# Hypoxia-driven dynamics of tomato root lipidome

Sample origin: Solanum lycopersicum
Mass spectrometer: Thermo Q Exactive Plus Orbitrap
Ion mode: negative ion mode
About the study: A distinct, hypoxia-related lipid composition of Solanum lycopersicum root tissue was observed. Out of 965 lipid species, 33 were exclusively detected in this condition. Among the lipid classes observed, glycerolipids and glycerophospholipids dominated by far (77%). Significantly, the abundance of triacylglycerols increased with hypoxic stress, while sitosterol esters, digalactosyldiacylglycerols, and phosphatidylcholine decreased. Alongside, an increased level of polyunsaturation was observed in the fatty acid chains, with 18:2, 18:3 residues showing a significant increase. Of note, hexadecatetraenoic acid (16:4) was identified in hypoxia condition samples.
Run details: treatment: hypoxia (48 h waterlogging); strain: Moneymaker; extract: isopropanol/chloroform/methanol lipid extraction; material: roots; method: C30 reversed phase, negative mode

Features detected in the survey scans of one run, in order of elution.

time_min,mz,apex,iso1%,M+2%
24.59,129.0180,8.4e4,-,-
24.61,112.9448,1.8e5,-,-
24.62,116.9196,5.2e5,-,-
24.62,873.6828,9.2e4,66,24
24.62,239.0595,8.1e4,-,-
24.64,135.8935,8.1e4,-,-
24.64,783.6872,6.9e4,-,-
24.66,973.7481,1.1e5,62,22
24.67,842.6642,7.5e4,64,-
24.69,209.8492,8.1e4,-,-
24.71,116.9194,5.9e5,9,18
24.71,216.8790,1.9e5,-,-
24.71,113.0239,1.6e5,-,-
24.71,147.9200,9.5e4,-,-
24.71,145.9300,7.7e4,-,-
24.71,127.0387,6.6e4,-,-
24.72,134.8934,6.2e5,-,-
24.72,117.9273,4.6e5,-,-
24.72,220.8769,2.8e5,-,-
24.72,142.9278,2.2e5,-,-
24.72,112.9800,2.2e5,-,-
24.72,112.9458,2.0e5,-,-
24.72,114.9327,1.9e5,-,-
24.72,189.9203,1.7e5,-,-
24.72,200.8581,1.6e5,-,-
24.72,336.8556,1.2e5,-,-
24.72,212.8490,1.2e5,-,-
24.72,130.9277,1.0e5,-,-
24.72,333.8558,1.0e5,-,-
24.72,210.8483,8.7e4,-,-
24.72,330.8569,8.1e4,-,-
24.74,117.9349,5.4e5,-,-
24.75,156.9799,3.9e5,6,30
24.75,113.9248,2.5e5,-,-
24.75,113.0226,2.4e5,-,-
24.75,133.9223,2.3e5,-,-
24.75,112.9883,2.1e5,-,-
24.75,112.9806,1.8e5,-,-
24.75,117.9177,1.7e5,-,-
24.75,138.0184,1.7e5,-,-
24.75,101.9323,1.5e5,-,-
24.75,114.9884,1.4e5,-,-
24.75,210.9158,1.0e5,-,-
24.75,334.8546,1.0e5,-,-
24.75,118.9351,6.6e4,-,-
24.77,145.9224,4.9e5,-,-
24.77,258.9007,4.5e5,-,-
24.77,118.9228,2.4e5,-,-
24.77,213.9101,1.9e5,13,-
24.77,112.9445,1.8e5,-,-
24.77,227.9814,1.1e5,-,-
24.79,228.9053,1.5e5,-,-
24.80,844.7396,7.5e4,61,21
24.83,433.3686,5.0e5,30,5
24.84,886.6861,2.9e5,36,9
24.86,113.0227,1.7e5,-,-
24.87,885.6826,5.2e5,-,-
24.87,873.6825,1.5e5,57,31
24.90,116.9195,4.0e5,-,-
24.90,913.7499,6.8e4,62,21
24.91,180.9722,1.1e5,-,-
24.92,112.9447,1.5e5,-,-
24.94,117.9350,3.7e5,-,-
24.94,271.0160,2.8e5,6,-
24.94,294.9503,2.2e5,13,-
24.94,197.9624,2.1e5,-,-
24.94,200.8582,1.4e5,-,-
24.94,280.8982,1.1e5,-,-
24.94,260.9162,7.9e4,-,-
24.96,336.8556,1.3e5,-,-
24.96,290.8656,9.7e4,-,-
24.96,334.8546,8.1e4,-,-
24.96,333.8559,7.7e4,-,-
24.96,259.9005,7.3e4,-,-
24.96,754.6930,7.1e4,55,-
24.98,113.0226,2.1e5,-,-
25.04,722.4714,1.1e5,93,-
25.07,112.9455,1.4e5,-,-
25.07,113.0220,8.5e4,-,-
25.09,113.0235,1.7e5,-,-
25.09,165.0398,9.1e4,-,-
25.11,313.0786,1.0e5,20,14
25.11,239.0594,1.7e5,-,-
25.11,655.6036,1.3e5,57,13
25.15,210.8483,1.0e5,-,-
25.15,208.8481,6.9e4,-,-
25.18,222.8777,5.7e5,-,-
25.18,220.8769,3.9e5,-,-
25.18,117.9349,3.4e5,-,-
25.18,219.8781,3.4e5,-,-
25.18,216.8791,3.1e5,-,-
25.18,899.6982,2.7e5,60,22
25.18,221.8783,2.0e5,-,-
25.18,190.8875,1.6e5,-,-
25.18,146.9224,1.3e5,-,-
25.18,187.8879,1.0e5,-,-
25.18,184.8889,8.4e4,-,-
25.20,116.9195,4.1e5,-,-
25.20,197.9624,2.6e5,-,-
25.20,224.8798,2.4e5,-,-
25.20,218.8774,2.1e5,-,-
25.20,206.8501,1.3e5,-,-
25.20,188.8869,1.1e5,-,-
25.20,160.8916,8.3e4,-,-
25.20,159.8928,8.3e4,-,-
25.20,148.9177,8.0e4,-,-
25.20,341.8573,7.3e4,-,-
25.20,741.6406,7.2e4,54,-
25.20,342.8549,7.0e4,-,-
25.20,189.8882,7.0e4,-,-
25.20,196.8782,6.9e4,-,-
25.23,280.8982,7.6e4,-,-
25.26,146.9224,1.5e5,-,-
25.27,112.9804,1.6e5,-,-
25.30,856.6798,1.5e5,52,21
25.30,121.0281,2.1e5,-,-
25.30,112.9807,1.7e5,-,-
25.30,158.9898,1.1e5,-,-
25.32,113.0228,2.2e5,-,-
25.32,639.5724,1.6e5,49,-
25.32,176.9123,1.5e5,-,-
25.33,112.9800,1.9e5,-,-
25.35,112.9446,1.8e5,-,-
25.37,667.6036,5.8e5,55,15
25.38,116.9195,5.4e5,-,-
25.38,117.9349,4.4e5,-,-
25.38,113.0234,2.2e5,-,-
25.38,335.8560,7.9e4,-,-
25.41,258.9007,3.5e5,-,-
25.41,118.9228,1.7e5,-,-
25.43,220.8769,2.3e5,-,-
25.43,142.9278,1.8e5,-,-
25.43,336.8555,1.3e5,18,45
25.44,224.8798,1.7e5,-,-
25.44,294.9503,1.6e5,-,-
25.44,317.0057,6.8e4,-,-
25.48,213.9101,1.6e5,-,-
25.48,117.9177,1.3e5,-,-
25.48,259.9006,7.3e4,-,-
25.49,271.0160,4.6e5,6,-
25.49,112.9455,1.9e5,-,-
25.49,280.8982,1.6e5,16,-
25.49,114.9327,1.6e5,-,-
25.49,200.8581,1.6e5,-,-
25.49,218.8774,1.4e5,-,-
25.49,313.0786,8.0e4,27,-
25.50,113.0221,1.4e5,-,-
25.50,239.0594,9.9e4,-,-
25.50,330.8569,7.5e4,17,-
25.50,288.8648,7.5e4,-,-
25.51,210.9158,9.6e4,-,-
25.51,287.8661,7.6e4,-,-
25.52,113.9875,6.2e5,-,-
25.52,160.9173,2.1e5,-,-
25.52,333.8559,1.2e5,-,-
25.52,334.8547,1.1e5,-,-
25.53,103.0386,1.4e5,-,-
25.55,136.8904,2.0e5,-,-
25.55,112.9803,1.7e5,-,-
25.55,135.8935,9.7e4,-,-
25.56,116.9195,5.2e5,-,-
25.59,882.6960,8.5e4,54,20
25.63,112.9804,1.7e5,-,-
25.64,113.0217,6.8e4,-,-
25.66,771.6660,7.1e4,59,23
25.68,913.7139,5.1e5,61,21
25.68,113.0232,1.9e5,-,-
25.69,693.6191,1.0e5,48,14
25.70,112.9444,1.4e5,-,-
25.74,887.6982,2.5e5,49,18
25.75,112.9801,1.8e5,-,-
25.75,146.9224,1.2e5,-,-
25.78,112.9444,1.6e5,-,-
25.80,258.9007,3.1e5,-,-
25.80,336.8556,1.5e5,16,44
25.80,200.8581,1.1e5,-,-
25.80,333.8559,9.4e4,-,-
25.80,330.8569,8.1e4,-,-
25.82,116.9195,4.4e5,-,-
25.85,239.0594,1.6e5,-,-
25.85,313.0786,1.2e5,-,-
25.85,165.0399,8.9e4,-,-
25.88,220.8770,5.4e5,-,-
25.88,149.9357,4.7e5,-,-
25.88,216.8790,4.3e5,-,-
25.88,174.9551,3.0e5,-,-
25.88,218.8774,2.8e5,-,-
25.88,145.0494,2.6e5,-,-
25.88,190.8875,2.3e5,-,-
25.88,146.9224,1.6e5,-,-
25.88,188.8869,1.6e5,-,-
25.88,163.8392,1.5e5,-,-
25.88,165.8363,1.4e5,-,-
25.88,293.0491,1.2e5,-,-
25.88,235.0846,1.1e5,12,36
25.88,128.0340,1.0e5,-,-
25.88,156.8937,1.0e5,-,-
25.88,192.8896,1.0e5,-,-
25.88,170.8322,9.8e4,-,-
25.88,236.0826,9.8e4,-,-
